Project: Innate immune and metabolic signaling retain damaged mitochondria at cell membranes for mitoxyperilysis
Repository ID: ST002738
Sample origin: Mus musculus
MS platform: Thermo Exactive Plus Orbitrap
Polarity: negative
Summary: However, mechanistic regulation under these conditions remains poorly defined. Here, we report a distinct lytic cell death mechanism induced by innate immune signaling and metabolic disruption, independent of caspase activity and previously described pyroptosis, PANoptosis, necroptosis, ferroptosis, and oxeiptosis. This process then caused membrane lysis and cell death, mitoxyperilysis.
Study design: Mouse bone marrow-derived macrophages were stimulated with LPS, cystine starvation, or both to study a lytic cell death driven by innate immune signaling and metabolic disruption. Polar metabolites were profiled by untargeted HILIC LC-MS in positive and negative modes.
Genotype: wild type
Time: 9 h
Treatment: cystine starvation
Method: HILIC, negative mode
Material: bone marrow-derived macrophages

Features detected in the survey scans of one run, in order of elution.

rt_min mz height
42.04 151.0401 7.5e4
42.04 473.2823 6.5e4
42.04 132.0567 6.2e4
42.04 250.1447 5.8e4
42.04 120.0568 5.3e4
42.04 267.2326 4.9e4
42.04 118.0411 4.5e4
42.04 205.8671 3.9e4
42.04 131.0713 3.7e4
42.09 281.2484 4.1e5
42.09 269.2483 2.6e5
42.09 352.2129 2.3e5
42.09 269.8891 1.9e5
42.09 227.0048 1.2e5
42.09 235.1212 1.2e5
42.09 304.9087 1.0e5
42.09 196.9843 1.0e5
42.09 341.2696 9.8e4
42.09 351.2209 7.7e4
42.09 208.0978 6.7e4
42.09 201.8551 6.6e4
42.09 145.0506 5.2e4
42.09 216.9233 4.6e4
42.09 297.2795 4.5e4
42.09 158.9107 4.5e4
42.09 292.9782 4.2e4
42.13 172.9579 6.4e5
42.13 167.9833 6.4e4
42.13 428.8734 5.7e4
42.13 388.2706 5.1e4
42.13 430.8705 4.8e4
42.13 209.1547 4.8e4
42.13 295.2640 4.8e4
42.13 290.1759 4.5e4
42.13 168.9806 3.8e4
42.13 207.1390 3.5e4
42.17 233.1546 3.3e5
42.17 274.1810 3.0e5
42.17 138.8602 2.1e5
42.17 271.8873 1.6e5
42.17 233.0276 1.1e5
42.17 206.1549 8.9e4
42.17 159.8938 4.3e4
42.21 154.9474 2.3e5
42.21 215.0514 1.9e5
42.21 240.8706 4.9e4
42.21 160.8927 4.9e4
42.21 144.0454 4.5e4
42.21 245.9834 3.7e4
42.25 196.9943 2.7e5
42.25 336.7755 1.3e5
42.25 173.9574 4.5e4
42.25 169.0660 3.9e4
42.29 247.8427 1.0e6
42.29 245.8448 8.7e5
42.29 249.8404 3.0e5
42.29 334.7775 9.0e4
42.29 307.0773 7.3e4
42.29 316.7264 7.0e4
42.29 289.0868 6.6e4
42.29 162.8934 6.1e4
42.29 258.0515 4.0e4
42.29 210.9315 3.5e4
42.33 391.2885 6.3e5
42.33 220.9709 5.8e4
42.33 251.8381 4.4e4
42.37 312.7309 2.8e5
42.37 310.7330 1.6e5
42.37 338.7735 7.8e4
42.37 482.2541 7.5e4
42.42 314.7286 1.8e5
42.42 203.8532 5.0e4
42.46 221.0305 4.3e4
42.50 236.7588 3.7e4
42.54 465.3071 3.7e5
42.54 208.9346 7.2e4
42.62 788.5482 9.9e4
42.66 76.9697 1.1e5
42.75 813.9809 1.1e5
42.75 843.9931 9.7e4
42.75 232.9245 6.6e4
42.75 161.8425 6.2e4
42.79 164.8362 1.0e6
42.79 236.1766 4.8e4
42.83 158.8468 1.7e5
42.91 789.5515 4.9e4
42.95 206.9754 4.2e4
42.95 256.9608 3.8e4
42.99 94.9806 7.5e5
42.99 166.8331 7.6e4
43.04 163.8396 5.4e4
43.04 193.1709 3.9e4
43.16 185.8656 5.6e4
43.16 710.3168 4.4e4
43.20 189.8581 8.1e5
43.20 145.8622 3.9e4
43.24 141.8681 6.0e5
43.24 159.8868 4.0e4
43.37 235.0066 3.6e4
43.41 143.8652 3.4e5
43.41 738.3477 6.4e4
43.45 191.8551 9.2e4
43.54 168.8870 5.2e4
43.66 766.3804 7.3e4
43.70 214.8799 1.8e5
43.70 167.9317 9.5e4
43.74 216.8769 5.1e4
43.83 245.8945 6.7e4
43.83 216.8803 4.7e4
43.87 243.8991 2.1e5
44.08 130.9313 3.1e5
44.08 255.8218 1.3e5
44.08 132.9294 1.1e5
44.08 254.8720 5.5e4
44.08 252.8738 5.3e4
44.08 139.8970 4.7e4
44.08 228.8293 4.3e4
44.08 230.8276 3.5e4
44.12 163.9414 3.8e4
44.28 257.8189 1.2e5
44.28 259.8158 3.8e4
